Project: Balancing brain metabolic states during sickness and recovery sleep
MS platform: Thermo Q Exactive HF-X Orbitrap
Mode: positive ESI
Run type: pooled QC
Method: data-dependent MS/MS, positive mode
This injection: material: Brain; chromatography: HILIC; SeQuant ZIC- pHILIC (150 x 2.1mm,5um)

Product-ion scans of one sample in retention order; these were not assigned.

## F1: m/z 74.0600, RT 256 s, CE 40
56.050 45
74.060 999

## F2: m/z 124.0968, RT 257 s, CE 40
53.949 98
83.060 999
107.060 241

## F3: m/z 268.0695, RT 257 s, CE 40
136.062 999

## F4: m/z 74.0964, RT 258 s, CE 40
56.050 18
74.096 999

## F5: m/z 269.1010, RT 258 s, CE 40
136.062 999
137.066 810

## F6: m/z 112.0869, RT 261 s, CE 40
70.065 311
95.061 560
112.087 999

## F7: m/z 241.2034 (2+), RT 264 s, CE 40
58.065 999
59.069 50
81.070 252
84.081 108
123.117 268
125.107 110
126.091 44
140.143 81
171.113 207
241.203 527
342.263 406
343.268 176

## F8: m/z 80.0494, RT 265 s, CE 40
52.694 12
60.359 13
70.274 12
71.907 13
80.049 999

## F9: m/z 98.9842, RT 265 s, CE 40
71.049 33
81.070 23
82.029 34
89.024 23
98.984 999

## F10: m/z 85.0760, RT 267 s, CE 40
50.664 387
57.691 388
85.076 999

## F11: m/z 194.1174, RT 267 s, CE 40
59.049 48
71.073 165
72.081 999
123.011 446
135.044 87
147.081 99
194.117 103

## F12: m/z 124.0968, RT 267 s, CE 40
60.072 72
83.060 999
107.060 164

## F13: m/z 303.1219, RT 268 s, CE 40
63.399 14
84.775 15
201.339 13
231.626 21
303.122 999

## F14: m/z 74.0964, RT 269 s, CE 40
56.049 13
74.096 999

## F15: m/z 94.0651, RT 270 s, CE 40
53.039 29
94.065 999

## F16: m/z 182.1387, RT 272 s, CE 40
75.911 277
110.842 207
135.152 999
139.123 359

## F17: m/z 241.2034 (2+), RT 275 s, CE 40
58.065 999
81.070 250
84.081 108
95.085 55
123.116 291
125.107 128
140.143 111
171.113 282
227.417 131
241.202 682
342.264 514

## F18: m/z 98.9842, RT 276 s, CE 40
55.018 31
58.065 36
82.028 44
98.984 999

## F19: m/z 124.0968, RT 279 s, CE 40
83.060 999
107.060 277

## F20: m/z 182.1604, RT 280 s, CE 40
75.905 42
83.086 47
89.106 95
123.845 41
135.152 999
139.123 133
182.160 151

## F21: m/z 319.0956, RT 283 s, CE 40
141.973 58
170.970 79
230.893 170
278.139 84
319.096 999

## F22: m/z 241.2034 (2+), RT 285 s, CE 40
58.065 999
81.070 257
84.081 178
123.117 292
125.107 212
126.091 59
128.107 94
140.143 74
171.113 499
196.096 113
227.260 127
241.200 765
304.292 70
342.263 585

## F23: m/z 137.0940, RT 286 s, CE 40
55.054 101
71.049 999
83.049 245
119.070 239

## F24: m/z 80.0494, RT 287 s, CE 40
52.215 13
57.110 11
60.512 11
69.161 11
80.049 999

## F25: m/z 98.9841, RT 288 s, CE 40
55.018 52
71.049 42
98.984 999

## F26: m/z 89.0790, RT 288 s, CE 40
59.511 55
71.068 60
72.044 608
89.079 999

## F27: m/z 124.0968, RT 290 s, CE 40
60.075 99
83.060 999
107.060 171

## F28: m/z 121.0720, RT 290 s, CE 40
61.040 999

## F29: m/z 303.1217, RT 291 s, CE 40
151.383 38
232.754 51
297.179 37
303.122 999

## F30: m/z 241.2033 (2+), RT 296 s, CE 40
58.065 999
60.286 55
60.290 69
81.070 155
84.081 234
123.117 252
125.107 306
126.091 91
128.107 129
140.143 51
171.113 616
196.096 206
241.203 566
342.264 378

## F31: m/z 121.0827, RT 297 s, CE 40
61.040 999
63.025 69
91.488 86
91.852 80

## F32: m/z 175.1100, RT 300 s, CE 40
98.984 59
110.078 70
114.091 97
128.101 999
129.105 51
175.110 122

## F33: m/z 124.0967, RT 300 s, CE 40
60.074 98
83.060 999
107.060 270

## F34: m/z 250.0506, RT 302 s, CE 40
56.965 21
114.066 89
160.967 392
162.099 65
250.051 999

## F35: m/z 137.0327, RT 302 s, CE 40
94.040 588
110.035 999
119.035 955

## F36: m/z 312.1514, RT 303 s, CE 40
129.095 67
129.105 473
137.046 999
146.117 84
152.057 84
176.113 301
212.094 61
232.839 58
275.999 84

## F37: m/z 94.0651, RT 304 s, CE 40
75.698 14
94.065 999

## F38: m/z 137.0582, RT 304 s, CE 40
94.040 530
110.035 962
119.035 999

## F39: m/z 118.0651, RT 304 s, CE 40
58.065 847
59.073 999
95.049 125
100.112 114

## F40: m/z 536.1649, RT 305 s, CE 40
73.047 402
91.057 269
131.048 73
149.045 241
167.055 406
225.042 115
266.998 120
281.051 155
283.030 168
299.061 999
326.964 81
344.977 180
359.026 90
415.036 159

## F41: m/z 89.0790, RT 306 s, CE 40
60.045 96
61.048 69
66.881 50
72.044 668
89.079 999

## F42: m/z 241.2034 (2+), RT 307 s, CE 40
58.065 999
60.286 111
81.070 146
84.081 434
104.071 121
123.117 184
125.107 439
126.091 128
128.107 178
171.113 874
196.096 386
229.078 145
241.202 491
342.262 334

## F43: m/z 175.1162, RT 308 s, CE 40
110.077 65
128.101 999
129.104 51

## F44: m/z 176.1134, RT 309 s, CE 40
111.081 57
129.104 999
176.114 44

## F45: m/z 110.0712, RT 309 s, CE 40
82.065 250
100.066 225
110.071 999

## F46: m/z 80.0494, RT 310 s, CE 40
55.081 11
58.720 12
60.625 13
80.049 999

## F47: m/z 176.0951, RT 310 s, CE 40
111.081 63
129.105 999

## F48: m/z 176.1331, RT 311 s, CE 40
111.081 62
129.105 999

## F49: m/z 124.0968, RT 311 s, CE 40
60.074 95
83.060 999
101.070 100
107.060 177

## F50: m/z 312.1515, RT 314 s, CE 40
129.105 498
137.046 999
152.057 79
176.113 245

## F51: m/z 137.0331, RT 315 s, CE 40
94.040 565
110.035 999
119.035 932

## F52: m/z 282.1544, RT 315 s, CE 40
84.990 362
110.060 999

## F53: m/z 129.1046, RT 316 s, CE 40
98.078 16
100.093 63
111.081 253
129.105 999

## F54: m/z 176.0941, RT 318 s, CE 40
111.081 61
129.105 999

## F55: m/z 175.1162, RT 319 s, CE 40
110.078 64
128.101 999
129.104 50

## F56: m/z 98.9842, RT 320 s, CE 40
54.942 35
55.018 41
71.049 69
82.029 54
98.984 999

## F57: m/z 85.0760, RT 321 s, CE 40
85.028 999
85.051 398
85.065 613
85.076 812

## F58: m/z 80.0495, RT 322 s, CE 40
58.188 12
80.049 999

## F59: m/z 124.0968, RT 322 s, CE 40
60.074 104
81.045 81
83.060 999
107.060 247

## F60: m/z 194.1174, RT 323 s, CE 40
71.073 147
72.081 999
123.011 472
135.044 58
147.080 117
194.117 93

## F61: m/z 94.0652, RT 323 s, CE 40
50.068 16
50.313 18
62.842 15
63.008 14
70.684 15
94.065 999

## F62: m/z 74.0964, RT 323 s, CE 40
56.050 19
74.096 999

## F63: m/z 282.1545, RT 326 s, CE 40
99.923 865
110.059 931
134.096 999

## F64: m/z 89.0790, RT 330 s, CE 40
60.045 65
71.069 80
72.044 550
89.079 999

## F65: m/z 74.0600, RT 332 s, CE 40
56.050 53
74.060 999

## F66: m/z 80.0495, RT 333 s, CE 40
57.909 12
80.049 999

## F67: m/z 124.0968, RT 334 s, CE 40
83.060 999
107.060 281

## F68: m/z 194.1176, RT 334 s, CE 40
71.073 175
72.081 999
123.011 429
135.044 70
147.080 117
194.117 95

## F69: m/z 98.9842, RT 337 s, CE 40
71.049 52
81.070 35
82.029 41
98.984 999

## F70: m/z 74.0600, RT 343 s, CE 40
56.050 30
74.060 999

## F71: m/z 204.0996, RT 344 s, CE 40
60.081 108
85.028 999
144.102 42
145.050 130

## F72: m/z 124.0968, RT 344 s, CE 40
60.074 73
83.060 999
107.060 247

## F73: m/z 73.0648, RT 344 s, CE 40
56.050 317
73.065 999

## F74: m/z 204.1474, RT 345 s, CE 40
60.081 106
85.028 999
145.050 130

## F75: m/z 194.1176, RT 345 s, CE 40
71.073 187
72.081 999
123.011 434
135.044 63
147.080 117
194.117 110

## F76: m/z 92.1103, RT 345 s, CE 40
51.374 341
85.004 349
92.110 999

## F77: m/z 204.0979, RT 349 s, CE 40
60.081 110
85.028 999
145.050 140

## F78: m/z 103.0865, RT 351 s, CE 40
59.060 889
86.060 999

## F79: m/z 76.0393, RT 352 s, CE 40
50.285 790
57.345 912
58.065 999
64.202 813

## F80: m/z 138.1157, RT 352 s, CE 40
91.107 999
92.111 129

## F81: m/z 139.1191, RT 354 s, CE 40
92.110 999
139.123 442

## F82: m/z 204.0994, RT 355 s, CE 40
60.081 109
85.028 999
145.049 131

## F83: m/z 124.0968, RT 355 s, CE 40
60.075 100
83.060 999
107.060 213

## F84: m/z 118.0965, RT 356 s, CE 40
58.065 683
59.073 999

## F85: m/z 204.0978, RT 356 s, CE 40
60.081 116
85.028 999
145.049 139

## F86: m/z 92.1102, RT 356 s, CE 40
56.013 57
67.972 60
74.087 147
92.110 999

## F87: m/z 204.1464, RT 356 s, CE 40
60.081 110
85.028 999
144.102 44
145.050 131

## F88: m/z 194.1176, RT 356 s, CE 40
71.073 167
72.081 999
123.011 481
135.044 49
147.080 132
194.117 84

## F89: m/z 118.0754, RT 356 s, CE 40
58.065 714
59.073 999

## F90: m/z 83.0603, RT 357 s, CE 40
55.054 416
83.060 999

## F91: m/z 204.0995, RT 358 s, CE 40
60.081 115
85.028 999
145.049 106
